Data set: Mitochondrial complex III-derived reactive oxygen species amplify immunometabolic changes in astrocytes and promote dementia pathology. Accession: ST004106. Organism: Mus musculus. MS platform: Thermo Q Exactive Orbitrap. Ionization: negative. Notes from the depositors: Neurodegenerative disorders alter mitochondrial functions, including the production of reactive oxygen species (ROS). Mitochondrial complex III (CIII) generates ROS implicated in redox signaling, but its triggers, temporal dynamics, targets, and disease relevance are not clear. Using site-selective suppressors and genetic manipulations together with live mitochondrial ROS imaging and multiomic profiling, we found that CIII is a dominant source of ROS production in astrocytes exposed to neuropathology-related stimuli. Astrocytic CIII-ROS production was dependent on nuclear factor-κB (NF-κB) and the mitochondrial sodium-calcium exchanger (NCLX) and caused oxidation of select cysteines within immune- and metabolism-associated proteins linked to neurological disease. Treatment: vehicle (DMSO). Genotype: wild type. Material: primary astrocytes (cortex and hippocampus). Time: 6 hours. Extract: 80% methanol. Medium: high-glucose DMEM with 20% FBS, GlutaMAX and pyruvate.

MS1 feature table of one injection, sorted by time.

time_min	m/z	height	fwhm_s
15.42	234.913	1.3e5	39
15.42	302.482	8.6e4	17
15.44	521.983	3.6e5	19
15.44	603.974	3.6e5	17
15.44	323.146	1.6e5	24
15.44	95.976	9.8e4	153
15.44	442.017	9.0e4	19
15.44	154.966	8.9e4	18
15.44	663.911	7.1e4	18
15.44	386.033	5.9e4	14
15.44	625.957	5.0e4	14
15.44	262.039	3.7e4	15
15.46	641.928	1.2e5	19
15.46	272.471	1.2e5	17
15.48	116.983	3.9e4	51
15.50	330.901	6.3e4	32
15.52	312.891	6.0e4	32
15.52	269.941	5.6e4	31
15.59	690.058	3.9e4	19
15.61	145.091	4.8e4	15
15.63	445.024	4.1e4	29
15.65	147.030	3.1e5	24
15.65	240.871	1.5e5	21
15.65	237.871	1.0e5	23
15.65	160.892	3.6e4	23
15.67	132.030	1.2e5	78
15.67	238.870	1.1e5	20
15.67	242.873	6.7e4	18
15.67	191.029	6.4e4	28
15.67	239.871	5.9e4	20
15.67	162.893	5.0e4	21
15.67	209.934	4.9e4	66
15.67	239.140	4.1e4	165
15.67	159.894	3.9e4	15
15.69	234.872	9.8e4	18
15.69	241.086	6.7e4	31
15.69	236.870	5.6e4	21
15.69	407.068	5.5e4	29
15.69	162.041	3.9e4	42
15.71	287.110	3.7e5	29
15.71	156.912	1.4e5	5
15.71	482.980	6.1e4	26
15.71	460.998	5.3e4	26
15.71	100.933	4.5e4	19
15.71	130.014	3.7e4	187
15.73	306.076	3.4e5	97
15.73	363.021	1.4e5	26
15.73	245.023	3.7e4	18
15.76	265.057	4.3e5	23
15.76	289.010	2.6e5	15
15.76	402.995	1.5e5	16
15.76	601.011	1.2e5	16
15.76	411.150	8.7e4	18
15.76	434.864	4.0e4	71
15.78	325.065	2.0e5	29
15.78	243.075	1.3e5	26
15.78	203.057	5.6e4	34
15.78	698.983	5.6e4	14
15.78	531.109	4.4e4	16
15.78	493.153	3.8e4	20
15.80	248.023	2.1e5	21
15.80	227.101	1.9e5	28
15.80	373.194	1.2e5	18
15.80	94.981	1.0e5	292
15.80	385.016	9.3e4	25
15.80	145.093	9.0e4	20
15.80	369.113	8.6e4	29
15.80	175.025	8.6e4	18
15.80	185.090	7.9e4	23
15.80	288.112	6.3e4	28
15.80	289.107	6.0e4	26
15.80	115.921	4.8e4	21
15.80	137.987	4.4e4	86
15.82	319.063	3.3e5	23
15.82	146.095	1.3e5	20
15.82	237.124	1.2e5	120
15.82	204.033	1.1e5	24
15.82	313.186	1.0e5	21
15.82	145.104	9.1e4	20
15.82	320.063	3.6e4	19
15.84	208.934	4.0e5	72
15.84	154.062	1.1e5	66
15.84	154.928	4.4e4	131
15.86	347.060	7.9e4	25
16.01	233.030	1.1e5	15
16.03	210.931	1.6e5	71
16.07	135.031	3.9e4	15
16.15	173.096	7.4e4	14
16.18	154.947	6.7e4	68
16.22	413.022	5.6e4	33
16.24	429.206	6.3e4	21
16.24	231.063	5.6e4	24
16.26	369.198	2.1e5	19
16.26	375.066	7.8e4	30
16.26	369.058	7.5e4	33
16.26	521.327	6.3e4	14
16.26	232.924	5.0e4	66
16.26	467.160	3.7e4	21
16.28	347.216	2.5e5	16
16.28	156.078	9.7e4	25
16.28	145.062	8.1e4	76
16.28	467.175	7.5e4	18
16.28	619.304	5.8e4	15
16.28	489.002	4.5e4	33
16.28	489.157	3.9e4	21
16.28	258.082	3.8e4	20
16.30	293.063	3.7e5	30
16.30	315.116	2.4e5	28
16.30	174.102	1.7e5	21
16.30	543.170	7.1e4	19
16.30	565.151	4.4e4	18
16.32	445.193	1.5e5	19
16.32	353.072	1.4e5	30
16.32	209.081	1.0e5	23
16.32	173.112	8.0e4	24
16.32	173.110	6.1e4	25
16.32	435.074	4.6e4	33
16.32	473.030	4.1e4	38
16.32	485.026	3.9e4	26
16.34	232.979	1.4e5	63
16.34	391.039	1.2e5	35
16.34	397.119	9.0e4	30
16.34	337.110	7.6e4	30
16.34	132.086	5.3e4	26
16.34	175.108	4.3e4	25
16.34	467.034	3.9e4	33
16.34	451.201	3.6e4	15
16.36	173.957	8.4e4	63
16.43	235.953	2.5e5	66
16.43	174.954	5.9e4	66
16.45	313.931	5.9e4	60
16.47	286.912	5.7e4	67
16.51	135.031	3.9e4	11
16.62	187.120	1.1e5	24
16.79	134.895	3.7e5	94
16.79	412.869	3.9e4	54
16.83	440.021	9.1e4	14
16.85	342.044	2.6e5	14
16.85	240.051	1.8e5	14
16.85	424.035	8.4e4	14
16.85	418.039	7.6e4	13
16.85	440.008	6.6e4	14
16.85	402.053	6.4e4	14
16.85	461.989	5.2e4	13
16.87	419.987	2.3e5	14
16.87	425.040	4.5e4	58
16.90	196.903	2.0e5	65
16.90	136.892	1.3e5	89
16.90	121.031	8.4e4	248
16.90	274.872	7.9e4	48
16.90	316.890	6.6e4	60
16.90	135.895	4.3e4	56
16.92	202.943	1.2e5	25
16.94	192.911	2.4e5	86
16.94	196.910	6.6e4	65
16.94	204.938	5.8e4	23
16.94	299.002	4.6e4	93
16.96	229.954	8.2e4	25
16.96	231.949	4.3e4	21
16.96	270.889	4.2e4	57
16.96	100.986	3.6e4	165
17.00	312.903	5.1e4	70
17.05	117.929	3.4e5	91
17.05	273.883	1.5e5	61
17.05	216.854	6.3e4	43
17.05	143.916	4.8e4	67
17.05	240.979	4.6e4	71
17.09	256.991	9.2e4	168
17.09	336.887	5.7e4	69
17.11	114.934	1.4e5	90
17.11	270.102	9.9e4	290
17.11	118.927	9.7e4	91
17.11	298.919	8.8e4	67
17.22	194.896	3.6e4	87
17.24	263.035	9.1e4	154
17.24	350.860	7.9e4	57
17.26	274.881	6.4e4	58
17.29	285.026	5.6e4	65
17.29	402.904	3.8e4	49
17.31	343.037	8.2e4	70
17.31	320.984	6.9e4	66
17.31	396.895	4.3e4	67
17.31	418.878	3.7e4	66
17.33	406.902	2.3e5	71
17.33	184.938	5.5e4	48
17.33	116.972	4.0e4	70
17.35	272.894	5.9e4	61
17.35	214.981	5.9e4	106
17.37	260.975	1.5e5	67
17.37	342.966	1.2e5	62
17.37	365.031	1.1e5	64
17.37	358.940	5.1e4	67
17.40	260.963	2.2e5	67
17.40	298.931	8.3e4	67
17.40	408.890	8.0e4	67
17.40	320.971	7.0e4	67
17.42	328.925	2.1e5	69
17.42	250.948	7.7e4	77
17.42	380.922	5.3e4	60
17.42	402.975	5.3e4	61
